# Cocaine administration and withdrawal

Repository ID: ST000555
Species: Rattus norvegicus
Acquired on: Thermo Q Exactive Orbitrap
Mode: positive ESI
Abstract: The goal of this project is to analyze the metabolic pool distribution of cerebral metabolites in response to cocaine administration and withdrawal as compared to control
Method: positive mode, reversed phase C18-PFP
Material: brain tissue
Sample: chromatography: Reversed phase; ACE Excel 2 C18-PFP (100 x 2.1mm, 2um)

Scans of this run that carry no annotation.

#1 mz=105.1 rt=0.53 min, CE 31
(87.2, 999)

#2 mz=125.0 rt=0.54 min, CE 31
(69.2, 179)
(70.3, 44)
(79.0, 43)
(80.1, 116)
(81.1, 454)
(82.1, 229)
(83.2, 66)
(84.1, 83)
(85.1, 248)
(95.1, 107)
(96.1, 156)
(97.1, 471)
(98.1, 194)
(103.3, 59)
(106.3, 151)
(107.1, 117)
(115.1, 999)
(116.0, 288)

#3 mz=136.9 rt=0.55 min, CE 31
(81.1, 55)
(91.1, 36)
(93.2, 57)
(95.1, 79)
(107.0, 24)
(108.0, 142)
(109.1, 98)
(116.3, 33)
(118.0, 999)
(119.0, 278)
(137.2, 24)

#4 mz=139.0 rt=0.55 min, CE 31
(57.3, 25)
(69.0, 33)
(81.2, 55)
(83.1, 97)
(93.1, 52)
(95.1, 201)
(96.1, 38)
(97.2, 81)
(109.0, 81)
(110.1, 107)
(111.1, 152)
(121.1, 999)
(122.2, 45)
(127.0, 21)
(129.6, 170)
(130.4, 46)
(139.1, 33)

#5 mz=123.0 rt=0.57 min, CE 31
(57.1, 132)
(65.1, 60)
(67.1, 134)
(68.2, 23)
(79.1, 87)
(81.2, 999)
(82.3, 34)
(93.2, 26)
(94.1, 42)
(95.1, 385)
(96.1, 74)
(99.6, 21)
(107.0, 24)
(123.0, 307)

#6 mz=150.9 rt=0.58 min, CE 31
(93.2, 46)
(107.2, 490)
(109.1, 99)
(123.1, 116)
(126.9, 60)
(132.9, 999)

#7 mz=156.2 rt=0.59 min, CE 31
(95.1, 25)
(110.1, 999)
(111.1, 32)

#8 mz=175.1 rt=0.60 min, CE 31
(60.1, 520)
(70.2, 59)
(112.1, 47)
(114.2, 43)
(115.2, 25)
(116.1, 478)
(130.1, 359)
(140.1, 34)
(157.1, 724)
(158.1, 999)
(159.2, 28)

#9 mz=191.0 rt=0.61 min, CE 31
(122.9, 999)

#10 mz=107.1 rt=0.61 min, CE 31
(60.1, 837)
(61.1, 165)
(88.0, 359)
(89.2, 216)
(91.2, 56)
(107.0, 999)

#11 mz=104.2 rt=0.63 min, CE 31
(58.1, 30)
(60.2, 999)
(61.2, 25)
(104.2, 453)

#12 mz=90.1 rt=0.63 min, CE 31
(61.6, 21)
(72.1, 999)

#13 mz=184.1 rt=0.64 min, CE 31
(60.2, 125)
(71.2, 26)
(86.1, 999)
(87.2, 39)
(125.0, 271)
(166.0, 32)

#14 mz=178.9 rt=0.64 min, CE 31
(60.1, 155)
(90.1, 68)
(100.1, 181)
(116.9, 71)
(118.3, 129)
(121.1, 324)
(122.1, 62)
(132.2, 238)
(134.3, 210)
(135.1, 92)
(136.3, 87)
(137.1, 114)
(142.3, 80)
(145.9, 273)
(150.0, 944)
(151.3, 186)
(160.1, 999)
(161.2, 388)

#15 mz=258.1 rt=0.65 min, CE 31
(104.1, 999)

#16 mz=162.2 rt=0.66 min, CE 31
(60.1, 983)
(61.2, 23)
(85.1, 75)
(102.1, 281)
(103.1, 999)
(104.2, 49)

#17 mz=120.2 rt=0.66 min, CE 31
(74.1, 909)
(102.1, 999)

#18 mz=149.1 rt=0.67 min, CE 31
(102.1, 181)
(130.0, 999)
(131.1, 105)

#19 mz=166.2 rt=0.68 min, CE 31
(56.1, 59)
(74.1, 349)
(75.1, 999)
(102.1, 45)
(120.1, 32)
(131.1, 69)
(147.9, 80)
(149.0, 773)

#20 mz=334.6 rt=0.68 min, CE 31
(99.0, 66)
(155.0, 29)
(163.1, 43)
(173.0, 186)
(243.1, 55)
(261.1, 999)

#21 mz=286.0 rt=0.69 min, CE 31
(90.1, 28)
(268.0, 999)

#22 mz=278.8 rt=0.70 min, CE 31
(90.2, 20)
(149.1, 22)
(180.1, 23)
(181.0, 31)
(204.8, 50)
(243.0, 83)
(260.9, 999)

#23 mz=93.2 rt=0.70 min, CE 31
(57.2, 80)
(75.2, 999)

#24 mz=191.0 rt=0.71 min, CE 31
(75.2, 44)
(93.2, 999)
(99.0, 66)

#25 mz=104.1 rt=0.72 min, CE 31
(58.1, 344)
(86.1, 999)

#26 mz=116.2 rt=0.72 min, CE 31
(70.1, 999)

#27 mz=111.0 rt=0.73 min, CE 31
(69.1, 220)
(83.1, 999)
(84.3, 36)
(93.3, 142)
(103.1, 64)
(111.2, 179)

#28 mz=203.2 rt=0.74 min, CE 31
(70.1, 59)
(88.1, 370)
(115.2, 74)
(116.1, 524)
(117.2, 25)
(133.2, 68)
(158.1, 999)
(159.2, 74)
(172.1, 138)
(185.1, 55)
(186.2, 38)

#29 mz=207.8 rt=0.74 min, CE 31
(88.1, 999)
(103.2, 90)
(105.1, 52)
(109.1, 304)
(133.0, 157)
(134.2, 135)
(137.2, 40)
(149.0, 50)
(151.1, 143)
(162.1, 193)
(163.4, 70)
(164.2, 279)
(178.9, 112)
(180.1, 67)
(188.3, 60)
(189.1, 526)
(190.1, 588)
(191.2, 68)

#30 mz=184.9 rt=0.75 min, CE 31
(75.1, 51)
(86.2, 134)
(93.1, 999)
(109.4, 20)
(110.2, 214)
(111.1, 22)
(125.2, 53)
(138.1, 61)
(139.1, 111)
(140.2, 21)
(142.1, 44)
(149.2, 37)
(153.1, 33)
(156.1, 97)
(157.2, 97)
(166.1, 112)
(167.1, 430)

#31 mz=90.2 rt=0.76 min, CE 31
(50.8, 28)
(62.0, 178)
(72.2, 999)

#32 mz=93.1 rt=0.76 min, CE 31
(57.1, 76)
(75.2, 999)

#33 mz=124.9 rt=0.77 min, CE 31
(57.3, 43)
(67.3, 71)
(68.1, 137)
(69.1, 231)
(79.2, 99)
(80.1, 52)
(81.1, 455)
(82.2, 270)
(83.2, 87)
(84.1, 33)
(95.1, 53)
(96.1, 258)
(97.1, 999)
(98.2, 63)
(106.1, 223)
(107.1, 770)
(108.2, 52)
(125.0, 123)

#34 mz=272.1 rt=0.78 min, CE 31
(93.2, 63)
(254.9, 999)

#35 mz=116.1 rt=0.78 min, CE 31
(70.1, 999)

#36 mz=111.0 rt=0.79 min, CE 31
(55.2, 74)
(57.2, 37)
(65.2, 32)
(67.1, 202)
(68.2, 171)
(69.2, 455)
(73.2, 38)
(82.2, 118)
(83.1, 999)
(84.1, 27)
(91.2, 26)
(92.4, 28)
(93.2, 886)
(94.0, 56)
(95.1, 25)
(101.2, 60)
(111.2, 216)

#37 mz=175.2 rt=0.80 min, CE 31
(70.2, 41)
(112.1, 999)
(115.1, 27)
(116.1, 25)
(129.0, 788)
(130.1, 58)
(157.1, 263)
(158.2, 29)

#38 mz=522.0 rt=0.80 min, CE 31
(324.9, 726)
(342.8, 96)
(485.9, 310)
(486.7, 999)
(504.6, 140)

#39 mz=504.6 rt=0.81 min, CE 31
(237.1, 74)
(271.2, 57)
(283.3, 49)
(324.8, 354)
(337.2, 113)
(341.9, 255)
(345.3, 86)
(374.1, 72)
(375.2, 83)
(391.6, 60)
(402.2, 84)
(406.0, 999)
(407.1, 342)
(411.8, 298)
(426.1, 97)
(459.4, 109)
(486.5, 254)
(488.9, 73)

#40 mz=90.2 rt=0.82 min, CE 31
(61.2, 77)
(62.0, 270)
(72.1, 999)

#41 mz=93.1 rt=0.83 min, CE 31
(57.2, 79)
(75.2, 999)

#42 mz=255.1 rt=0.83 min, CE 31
(123.1, 999)

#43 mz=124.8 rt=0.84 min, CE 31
(57.0, 27)
(67.2, 41)
(68.2, 146)
(69.1, 166)
(70.0, 30)
(79.3, 97)
(81.2, 195)
(82.1, 190)
(83.3, 34)
(89.2, 43)
(95.0, 86)
(96.2, 192)
(97.2, 537)
(106.1, 359)
(107.2, 999)
(108.0, 46)
(116.2, 27)
(125.1, 147)

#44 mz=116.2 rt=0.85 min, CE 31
(70.1, 999)
(97.0, 26)

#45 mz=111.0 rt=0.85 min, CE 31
(55.1, 192)
(57.4, 40)
(67.2, 216)
(68.1, 182)
(69.2, 427)
(82.1, 156)
(83.2, 999)
(87.3, 25)
(88.1, 22)
(91.3, 25)
(92.1, 48)
(93.1, 958)
(94.0, 110)
(95.1, 37)
(111.1, 145)

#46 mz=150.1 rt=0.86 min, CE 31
(75.3, 55)
(79.1, 31)
(89.4, 33)
(99.7, 37)
(102.3, 74)
(103.2, 120)
(104.3, 163)
(105.2, 43)
(107.1, 74)
(108.2, 32)
(109.1, 79)
(121.1, 249)
(122.0, 31)
(123.2, 312)
(131.2, 632)
(132.0, 881)
(133.0, 435)
(150.2, 999)

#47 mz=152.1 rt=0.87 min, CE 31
(89.1, 35)
(93.2, 97)
(105.2, 29)
(107.2, 999)
(108.2, 133)
(109.1, 199)
(110.3, 45)
(121.1, 281)
(123.1, 287)
(124.2, 69)
(133.0, 192)
(134.3, 180)
(135.1, 418)

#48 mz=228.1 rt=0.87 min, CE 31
(110.2, 106)
(156.1, 999)
(157.1, 28)
(182.1, 935)
(183.1, 40)
(210.0, 892)
(211.1, 39)

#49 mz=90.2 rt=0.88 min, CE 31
(61.1, 37)
(61.8, 424)
(72.1, 999)
(73.2, 36)

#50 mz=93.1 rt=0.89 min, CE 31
(57.1, 78)
(75.2, 999)

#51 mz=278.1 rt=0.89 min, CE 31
(260.1, 999)

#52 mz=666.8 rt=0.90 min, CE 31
(197.0, 45)
(318.9, 84)
(365.1, 57)
(413.4, 102)
(462.3, 174)
(486.4, 361)
(488.3, 34)
(531.9, 45)
(549.2, 205)
(551.4, 151)
(565.8, 232)
(567.9, 999)
(568.8, 231)
(576.5, 145)
(577.9, 109)
(646.9, 81)
(648.5, 126)
(657.7, 118)

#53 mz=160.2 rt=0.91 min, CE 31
(55.2, 25)
(60.1, 742)
(83.0, 76)
(101.1, 999)
(102.1, 29)

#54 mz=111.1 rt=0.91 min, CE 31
(54.6, 56)
(55.2, 37)
(65.2, 45)
(66.4, 34)
(67.2, 240)
(68.1, 73)
(69.1, 520)
(81.0, 46)
(83.1, 999)
(84.2, 30)
(92.1, 48)
(93.1, 593)
(94.1, 77)
(95.2, 20)
(103.1, 57)
(111.1, 134)

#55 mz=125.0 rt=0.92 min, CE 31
(57.2, 54)
(68.2, 117)
(69.2, 128)
(78.5, 27)
(79.2, 96)
(81.1, 278)
(82.2, 163)
(83.2, 148)
(84.2, 27)
(95.2, 63)
(96.3, 113)
(97.1, 527)
(98.2, 37)
(106.1, 176)
(107.1, 999)
(108.1, 134)
(111.0, 21)
(125.0, 66)

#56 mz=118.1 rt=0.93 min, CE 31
(72.2, 999)

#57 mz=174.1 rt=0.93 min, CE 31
(70.2, 52)
(112.2, 43)
(114.1, 999)
(155.1, 35)
(155.8, 128)

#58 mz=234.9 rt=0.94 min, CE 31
(72.2, 26)
(118.1, 999)
(179.1, 23)
(217.0, 75)

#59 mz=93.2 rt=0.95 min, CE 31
(57.1, 55)
(75.2, 999)

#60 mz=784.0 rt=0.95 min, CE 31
(271.0, 56)
(289.1, 63)
(324.9, 999)
(342.9, 27)
(486.0, 147)
(486.7, 764)
(504.8, 58)
(648.2, 45)
(648.9, 136)
(666.8, 74)
